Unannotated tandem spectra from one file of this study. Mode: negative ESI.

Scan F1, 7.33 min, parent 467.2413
-----
[467.2413, 100]
-----

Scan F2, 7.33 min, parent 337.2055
-----
[337.2055, 100]
-----

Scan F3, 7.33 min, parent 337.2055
-----
[96.9601, 7]
[337.2057, 100]
-----

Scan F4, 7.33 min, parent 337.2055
-----
[96.9601, 8]
[337.2058, 100]
-----

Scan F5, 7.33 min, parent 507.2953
-----
[506.2892, 47]
[507.2962, 100]
-----

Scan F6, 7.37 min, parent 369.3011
-----
[369.3011, 100]
-----

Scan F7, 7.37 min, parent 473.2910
-----
[429.3006, 26]
[473.2890, 100]
-----

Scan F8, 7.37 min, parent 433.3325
-----
[78.9589, 6]
[152.9958, 23]
[415.3231, 32]
[433.3362, 100]
-----

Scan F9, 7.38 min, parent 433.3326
-----
[152.9957, 24]
[415.3232, 32]
[433.3368, 100]
-----

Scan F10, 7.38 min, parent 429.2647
-----
[115.9207, 32]
[329.2850, 11]
[357.2797, 67]
[385.2717, 16]
[385.3118, 25]
[429.2614, 100]
-----

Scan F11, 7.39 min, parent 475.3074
-----
[475.3076, 100]
-----

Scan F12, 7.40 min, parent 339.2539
-----
[339.2539, 100]
-----

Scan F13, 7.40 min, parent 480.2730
-----
[480.2732, 100]
-----

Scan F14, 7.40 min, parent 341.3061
-----
[341.3061, 100]
-----

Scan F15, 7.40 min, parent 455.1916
-----
[454.1953, 23]
[455.1916, 100]
-----

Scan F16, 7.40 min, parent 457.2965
-----
[429.1950, 100]
[430.1973, 28]
[457.2965, 29]
-----

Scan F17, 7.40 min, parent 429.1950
-----
[341.3062, 100]
[342.3094, 21]
[429.1950, 55]
-----

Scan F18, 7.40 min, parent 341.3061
-----
[295.3010, 2]
[341.3065, 100]
-----

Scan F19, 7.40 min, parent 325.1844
-----
[183.0123, 3]
[325.1850, 100]
-----

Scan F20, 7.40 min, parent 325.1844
-----
[171.1030, 2]
[183.0123, 4]
[185.1186, 3]
[211.1342, 3]
[225.1499, 4]
[307.2279, 7]
[325.1847, 100]
-----

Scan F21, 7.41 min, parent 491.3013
-----
[80.9652, 15]
[107.0504, 14]
[261.2221, 11]
[429.3009, 100]
-----

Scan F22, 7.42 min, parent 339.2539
-----
[295.2643, 64]
[339.2541, 100]
-----

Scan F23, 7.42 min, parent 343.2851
-----
[343.2852, 100]
-----

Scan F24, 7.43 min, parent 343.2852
-----
[72.9930, 42]
[343.2852, 100]
-----

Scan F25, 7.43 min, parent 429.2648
-----
[429.2646, 100]
-----

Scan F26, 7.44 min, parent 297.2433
-----
[297.2433, 100]
-----

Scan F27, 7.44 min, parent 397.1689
-----
[297.2437, 100]
[298.2470, 20]
[299.2506, 2]
[397.1689, 7]
-----

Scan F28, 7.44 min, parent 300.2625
-----
[299.2592, 100]
[300.2626, 19]
-----

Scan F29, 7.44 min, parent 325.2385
-----
[325.2386, 100]
-----

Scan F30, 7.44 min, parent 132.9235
-----
[132.9235, 100]
-----
